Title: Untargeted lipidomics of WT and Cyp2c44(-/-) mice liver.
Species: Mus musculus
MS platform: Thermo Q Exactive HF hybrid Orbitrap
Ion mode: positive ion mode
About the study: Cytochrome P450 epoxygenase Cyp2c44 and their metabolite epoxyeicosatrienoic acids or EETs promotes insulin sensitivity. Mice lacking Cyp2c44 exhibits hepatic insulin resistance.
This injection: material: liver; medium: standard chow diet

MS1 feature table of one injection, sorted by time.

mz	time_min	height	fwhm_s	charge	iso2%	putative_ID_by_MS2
353.3414	6.14	2.5e7	5	1	-
370.3679	6.16	8.8e7	4	1	3
688.4559	6.19	1.1e7	5	1	8
642.3921	6.20	3.1e7	5	1	14
396.3832	6.20	1.0e7	4	1	-
622.4136	6.22	3.3e7	5	-	-
482.3236	6.24	5.1e7	5	1	5
846.5511	6.24	1.2e7	6	1	-
680.4870	6.24	1.0e7	4	1	-
608.3922	6.25	5.2e7	5	1	-	C30H59NO9P+
524.3700	6.31	1.9e9	6	1	5
1047.7351	6.31	1.3e8	6	1	20	C52H109N2O14P2+
546.3519	6.34	3.8e8	4	1	5	C26H54NNaO7P+
562.3265	6.34	5.5e7	4	1	9
816.5395	6.34	1.3e7	5	1	-
622.4086	6.35	3.7e7	6	1	7	C31H61NO9P [M]+
550.3856	6.35	3.2e7	4	1	-	LPC 20:1, C28H56NO7P [M+H]+
644.3904	6.35	1.4e7	4	1	-
572.3685	6.35	1.4e7	3	-	-	C28H56NO7P [M+Na]+
846.5512	6.37	1.1e7	7	1	-
566.3452	6.38	1.9e7	4	1	-	C27H53NO9P+
634.4259	6.41	2.0e7	4	1	-
482.3234	6.42	6.1e8	5	1	5
963.6416	6.42	4.5e7	5	1	17	C46H97N2O14P2+
476.2924	6.46	3.2e7	4	1	-
459.2655	6.46	2.4e7	4	1	-
650.4040	6.46	1.2e7	8	1	-	C32H61NO10P+
674.4403	6.50	4.2e7	3	1	9
353.2662	6.50	3.9e7	4	1	-
788.5455	6.50	3.2e7	4	1	17
804.5405	6.50	3.1e7	4	1	-
854.5559	6.50	3.1e7	16	1	-
664.4196	6.50	2.8e7	3	1	19
636.4248	6.50	2.8e7	3	1	-
814.5612	6.50	2.8e7	5	1	12
726.4717	6.50	2.5e7	4	1	-
798.5294	6.50	2.0e7	4	1	-
796.5141	6.50	1.8e7	4	1	-
870.5511	6.50	1.5e7	13	1	-
856.5712	6.50	1.3e7	12	1	-
704.4875	6.50	1.2e7	4	1	-
838.5612	6.50	1.0e7	5	-	-
688.4551	6.50	9.9e6	3	1	-
694.4306	6.50	9.7e6	4	1	37	C34H65NO11P+
650.4402	6.51	3.7e7	3	1	8
686.4405	6.51	1.8e7	4	1	-
812.5086	6.51	1.1e7	5	1	-
830.5563	6.54	4.3e7	5	1	-
852.5404	6.54	2.0e7	13	1	-
688.4563	6.61	1.1e7	5	1	-
828.5409	6.66	2.9e7	5	1	-
490.3078	6.66	1.1e7	4	1	-
510.3915	6.68	3.4e7	4	1	6	LPC O-18:0, C26H56NO6P [M+H]+
538.3862	6.70	6.8e7	5	1	6	LPC 19:0, C27H56NO7P [M+H]+
804.5407	6.72	3.4e7	5	1	-
678.4716	6.73	1.2e7	5	1	11	C35H69NO9P+
830.5561	6.75	4.2e7	6	1	-
648.4418	6.77	7.9e7	5	1	10
384.3107	6.79	3.4e7	4	1	-	C22H42NO4+
496.3392	6.82	1.1e7	5	1	8	C24H51NO7P+
442.3523	6.83	4.6e7	8	1	4	C25H48NO5+
456.4042	6.83	2.7e7	5	1	5	CAR 20:0, C27H53NO4 [M+H]+
426.3574	6.83	9.7e6	3	1	-	C25H48NO4+
788.5091	6.86	2.1e7	5	1	-
412.4145	6.88	4.5e7	4	1	4	C26H54NO2+
395.3880	6.88	2.2e7	4	1	-
806.5555	6.91	1.2e7	8	1	13	C42H81NO11P+
648.4412	6.93	3.3e7	4	1	9
790.5600	6.96	2.3e8	10	1	12
482.4559	6.96	1.3e7	5	1	-	C30H60NO3+
426.3572	6.97	1.6e8	4	1	4	C25H48NO4+
391.3202	6.97	4.6e7	4	1	4	C25H43O3+
409.3308	6.97	2.8e7	4	1	-	C25H45O4+
269.2262	6.99	2.2e7	6	1	2
442.3521	7.00	4.1e7	5	1	-	C25H48NO5+
431.3126	7.00	2.4e7	4	1	-
838.5607	7.01	6.9e7	10	1	-
812.5432	7.01	5.4e7	6	1	-
830.5556	7.01	2.5e7	5	1	-
860.5423	7.01	1.4e7	3	1	26
447.3075	7.01	1.1e7	4	-	-
774.5291	7.03	1.6e7	10	1	14
817.5793	7.03	1.4e7	10	-	-
864.5759	7.03	1.2e7	10	1	-
780.5195	7.04	1.9e7	6	1	-
828.5422	7.04	1.3e7	5	1	-
799.5693	7.04	1.2e7	8	-	-
552.4016	7.06	2.1e8	5	1	6	LPC 20:0, C28H58NO7P [M+H]+
574.3842	7.06	4.9e7	4	1	6	C28H58NNaO7P+
810.5271	7.07	3.3e7	4	1	-
401.3410	7.07	1.1e7	5	1	-
788.5456	7.08	2.5e8	5	1	-
858.5867	7.08	2.4e7	5	1	26
464.3858	7.08	2.0e7	5	1	8	C25H55NO4P+
836.5442	7.08	1.6e7	7	1	-
772.5140	7.08	1.2e7	6	1	-
814.5606	7.09	8.3e7	10	1	-
854.5554	7.09	4.2e7	5	1	-
782.5348	7.09	2.7e7	9	1	17
796.5132	7.09	2.5e7	5	1	-
798.5656	7.09	2.4e7	8	-	-	C44H81NO9P+
798.5281	7.09	2.3e7	4	1	28
840.5751	7.09	2.3e7	5	1	19
796.5507	7.09	2.0e7	5	1	-
824.5812	7.09	1.5e7	5	1	-	C46H83NO9P+
882.5865	7.09	1.2e7	6	1	28
804.5764	7.09	1.1e7	7	1	10
772.5508	7.09	1.0e7	7	1	-
429.2970	7.11	2.3e7	3	1	-
852.5399	7.11	2.1e7	4	1	-
820.5484	7.11	1.4e7	4	1	-	C44H80NNaO9P+
424.3418	7.12	1.2e8	4	1	4	C25H46NO4+
391.2841	7.13	4.6e7	3	1	4
430.3522	7.13	1.3e7	8	1	-	C24H48NO5+
269.2263	7.16	1.3e8	4	1	2
510.3549	7.16	1.3e7	5	1	-	LPE 20:0, C25H52NO7P [M+H]+
832.5719	7.19	2.0e7	4	1	18
756.5192	7.19	1.5e7	6	1	-
367.3359	7.19	1.3e7	4	1	-
755.5624	7.22	3.0e7	3	-	-
756.5609	7.22	2.4e7	4	1	7
758.5339	7.22	2.1e7	4	1	14
774.5662	7.23	4.7e7	4	1	14
401.3413	7.23	1.0e7	4	1	-
426.3576	7.27	1.2e8	4	1	4	C25H48NO4+
405.2998	7.27	1.9e7	6	1	-
363.3023	7.27	1.4e7	4	1	-
312.2897	7.29	1.2e7	5	1	-	C19H38NO2+
396.3107	7.30	1.1e7	4	1	-	C23H42NO4+
269.2263	7.32	5.4e7	7	1	2
820.5510	7.32	4.9e7	4	1	-
790.5603	7.33	4.4e7	6	1	12
605.4776	7.33	1.8e7	3	-	-	C37H65O6+
826.5971	7.33	1.6e7	6	1	13
788.5453	7.35	3.6e7	4	1	-
838.5608	7.35	2.6e7	6	1	-
852.6129	7.35	2.1e7	5	1	15
538.4224	7.36	1.7e7	4	1	6
774.5651	7.39	1.7e8	5	1	12
884.5451	7.40	1.8e8	5	1	18
385.2733	7.40	2.7e7	5	1	4	C25H37O3+
867.5192	7.40	1.0e7	5	1	17
772.5504	7.41	1.5e8	4	1	-
818.5912	7.41	5.9e7	7	1	14
484.4352	7.41	1.2e7	5	1	-	CAR 22:0, C29H57NO4 [M+H]+
796.5502	7.43	4.0e7	4	1	-
778.5032	7.43	1.3e7	5	1	-	C43H73NO9P+
656.4739	7.43	1.0e7	17	1	12
798.5655	7.44	6.3e7	12	1	-	C44H81NO9P+
817.5797	7.44	2.1e7	5	-	-
810.5658	7.44	1.8e7	6	1	-
866.5919	7.44	1.6e7	11	1	-
640.4790	7.45	3.4e7	10	1	10
454.4612	7.45	3.4e7	4	1	5	C29H60NO2+
551.4297	7.45	1.4e7	4	1	-
407.3152	7.45	1.3e7	4	1	-
437.4347	7.45	1.1e7	4	1	-
638.4636	7.47	2.9e7	5	1	-
858.5865	7.47	1.2e7	6	1	-
775.5690	7.48	7.4e7	4	1	-
524.5029	7.48	1.2e7	4	1	7	C33H66NO3+
800.5795	7.49	2.1e7	11	1	-
442.3344	7.51	1.4e8	3	1	3
419.3151	7.51	1.2e8	9	1	5
816.5758	7.51	4.4e7	4	-	-
860.5453	7.51	2.2e7	4	1	19	C48H78NO10P [M+H]+
814.5609	7.52	3.4e7	6	1	-
838.5598	7.52	3.2e7	9	1	-
886.5593	7.52	1.4e7	5	1	18	C50H80NO10P [M+H]+
772.5504	7.54	1.6e8	5	1	-
624.4843	7.54	3.9e7	15	1	10	C36H66NO7+
454.3886	7.54	1.4e7	4	1	-
568.4572	7.55	1.3e7	4	1	8
283.2056	7.57	1.6e7	5	1	-	C20H27O+
762.5086	7.57	1.3e7	4	1	-	C43H73NO8P+
836.5453	7.58	6.0e7	4	1	-	C46H78NO10P [M+H]+
842.5918	7.58	2.1e7	13	1	27
672.4692	7.58	1.3e7	6	1	-
780.5193	7.60	2.2e7	6	1	-	C43H75NO9P+
758.5345	7.60	1.7e7	5	1	10
756.5194	7.60	1.5e7	5	1	-
580.4340	7.61	3.0e7	4	1	7
782.5342	7.61	1.8e7	5	1	-
573.4515	7.62	1.1e7	15	1	18	C36H61O5+
612.1646	7.64	1.3e7	4	1	38
783.5931	7.64	1.0e7	3	-	-
852.6122	7.65	1.8e7	6	1	-
638.4637	7.66	7.3e7	12	1	-
802.5967	7.66	2.6e7	5	1	-	C44H85NO9P+
643.4191	7.66	1.8e7	4	1	14
786.5655	7.66	1.7e7	5	1	-
668.5467	7.66	1.2e7	9	1	12
492.4172	7.66	1.0e7	4	1	-	C27H59NO4P+
822.5659	7.67	2.5e8	4	1	20	C46H80NO9P [M+H]+
338.3417	7.67	4.4e7	3	1	-	C22H44NO+
796.5504	7.67	1.6e7	5	-	-
455.3126	7.67	1.5e7	4	1	-
802.5417	7.67	1.3e7	6	1	-	PC 38:8, C46H76NO8P [M+H]+
804.5552	7.67	1.1e7	4	1	26
360.3235	7.67	1.0e7	3	-	-
